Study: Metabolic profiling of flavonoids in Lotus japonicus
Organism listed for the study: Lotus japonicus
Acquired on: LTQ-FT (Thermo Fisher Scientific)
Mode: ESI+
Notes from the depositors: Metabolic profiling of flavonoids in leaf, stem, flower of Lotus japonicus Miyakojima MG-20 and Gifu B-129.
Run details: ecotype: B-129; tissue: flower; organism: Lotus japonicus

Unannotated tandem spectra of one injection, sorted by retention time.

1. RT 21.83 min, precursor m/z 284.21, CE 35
239.14	100
240.19	8

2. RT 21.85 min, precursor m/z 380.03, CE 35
262.15	5
309.98	25
310.99	39
312.00	100
313.01	13

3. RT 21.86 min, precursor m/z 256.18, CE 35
139.16	2
191.15	1
198.24	6
219.21	15
228.18	3
239.17	100
240.23	4

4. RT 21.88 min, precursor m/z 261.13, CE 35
97.15	2
98.03	100
99.09	6
99.93	1
122.00	7
140.21	10
144.08	3
145.11	1
162.11	2
182.22	3
204.15	2
206.20	1
212.91	1
215.08	2
219.40	1
225.17	12
226.33	1
240.35	1
242.14	29
243.13	6
244.23	3
253.78	3
261.13	35

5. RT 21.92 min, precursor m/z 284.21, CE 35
239.09	100
240.08	8

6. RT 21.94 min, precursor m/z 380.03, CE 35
262.09	3
309.93	14
310.99	47
311.95	100
312.94	11

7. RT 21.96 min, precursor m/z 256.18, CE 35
139.11	1
198.04	3
219.14	8
228.17	1
239.07	100
240.14	3

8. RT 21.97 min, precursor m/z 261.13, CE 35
97.98	100
99.04	6
109.17	1
118.14	1
122.11	3
126.06	1
140.15	8
141.82	2
143.99	4
163.14	1
204.13	1
206.21	2
210.64	1
211.88	1
214.70	1
216.07	4
217.24	2
218.97	2
220.08	1
225.23	8
226.17	2
242.11	36
243.16	11
244.19	2
252.66	1
261.16	24

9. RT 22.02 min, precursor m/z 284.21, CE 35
239.15	100
240.25	8

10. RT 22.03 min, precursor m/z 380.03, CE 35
309.94	22
311.00	43
311.98	100
313.01	13

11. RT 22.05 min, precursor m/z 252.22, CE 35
116.01	1
116.97	2
173.04	4
174.23	4
175.10	7
176.96	1
195.10	4
197.26	3
204.11	1
207.10	100
208.08	12
209.50	1
211.07	3
212.10	2
229.19	1
230.43	3
231.71	2
233.15	3
235.09	2

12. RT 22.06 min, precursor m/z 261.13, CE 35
98.07	100
98.96	6
100.58	2
117.97	2
122.15	5
123.66	2
126.10	1
126.91	1
134.24	3
140.06	10
142.23	2
144.29	3
162.15	2
204.22	3
214.05	1
224.26	2
225.24	2
242.26	33
243.21	5
244.26	4
261.19	34

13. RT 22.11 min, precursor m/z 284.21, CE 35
239.14	100
240.25	8

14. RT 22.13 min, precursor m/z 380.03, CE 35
309.97	16
310.97	43
311.93	100
312.93	12

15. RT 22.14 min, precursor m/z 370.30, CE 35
105.10	2
106.12	2
122.05	100
123.12	6
172.92	2
239.17	1
249.05	38
250.18	4
272.91	1
322.99	2
323.94	6
325.09	2
351.03	2
352.20	1
353.11	1

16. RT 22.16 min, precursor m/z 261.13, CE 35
85.15	1
97.99	100
99.02	6
99.88	4
122.04	5
126.06	2
139.94	8
142.11	2
144.09	2
162.10	2
215.90	1
217.14	1
218.87	2
220.15	1
225.01	1
226.64	1
229.28	1
242.16	34
243.20	7
261.28	32

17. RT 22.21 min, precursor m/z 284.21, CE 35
122.19	2
239.11	100
240.21	8

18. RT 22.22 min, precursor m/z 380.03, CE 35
309.93	18
310.96	38
311.93	100
312.94	13

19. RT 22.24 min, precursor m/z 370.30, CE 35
105.14	2
106.22	1
122.04	100
122.99	9
173.01	2
249.06	40
250.13	4
324.10	4
325.17	1
351.23	2
352.17	1

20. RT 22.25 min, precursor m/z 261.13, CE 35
98.00	100
99.01	7
100.05	1
122.18	3
123.62	1
126.10	2
140.03	12
141.08	2
141.91	2
144.06	2
144.93	1
164.11	1
204.34	3
213.92	1
217.14	1
219.05	1
220.04	1
224.26	4
230.13	2
239.36	1
242.15	38
243.24	4
244.17	1
261.10	23

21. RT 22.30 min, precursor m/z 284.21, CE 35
239.09	100
240.09	9

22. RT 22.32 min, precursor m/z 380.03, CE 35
183.21	1
201.10	14
309.97	24
310.91	44
311.91	100
312.97	12
362.00	1
362.79	4

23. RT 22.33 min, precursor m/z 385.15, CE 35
185.12	4
223.10	98
224.21	8
239.00	6
248.96	2
252.01	3
265.14	13
267.04	5
270.66	7
271.27	100
272.26	11
274.25	3
279.45	3
282.40	4
287.15	2
293.55	3
295.15	3
297.04	2
303.07	4
316.04	2
334.20	3
339.07	4
339.74	4
341.33	2
342.43	7
343.35	6
344.25	2
344.96	3
350.10	3
362.22	4
362.93	2
365.92	7
367.06	11
368.36	3
371.57	3
375.14	7

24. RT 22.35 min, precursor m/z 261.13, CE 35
98.05	100
99.09	11
113.84	1
122.25	5
126.16	2
140.11	10
141.98	2
144.12	2
145.17	1
202.36	1
214.14	1
215.04	1
216.06	1
219.02	3
224.22	1
230.14	2
239.78	2
242.16	34
243.06	4
244.31	3
261.20	26

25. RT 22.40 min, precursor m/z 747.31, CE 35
385.18	100

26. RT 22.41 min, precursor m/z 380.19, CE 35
165.17	1
183.07	5
201.03	79
201.85	1
309.94	13
311.00	44
311.98	100
312.95	13
361.61	2
362.71	18

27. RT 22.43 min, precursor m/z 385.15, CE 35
185.12	4
201.17	2
213.41	2
223.02	70
224.27	19
238.94	3
258.40	1
265.24	19
266.09	2
271.12	100
272.17	9
273.46	2
282.28	3
295.29	3
296.34	3
304.51	1
315.06	2
316.90	2
325.32	2
328.42	2
335.10	2
339.13	4
341.48	3
343.13	5
344.09	2
367.02	8
368.28	1
376.96	2

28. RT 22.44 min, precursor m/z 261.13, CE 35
97.04	2
98.03	100
99.19	9
100.06	2
100.66	2
122.11	4
126.22	1
127.17	2
140.15	15
141.19	2
142.28	2
144.07	4
145.07	1
161.98	3
164.22	1
170.07	1
182.06	3
206.74	1
217.09	1
218.91	2
223.94	2
230.23	2
239.72	1
242.11	30
243.11	6
243.95	4
261.23	24

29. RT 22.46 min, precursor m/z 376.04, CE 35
307.92	100
308.99	12

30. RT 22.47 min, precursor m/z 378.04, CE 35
307.98	5
309.14	21
309.97	100
311.10	11
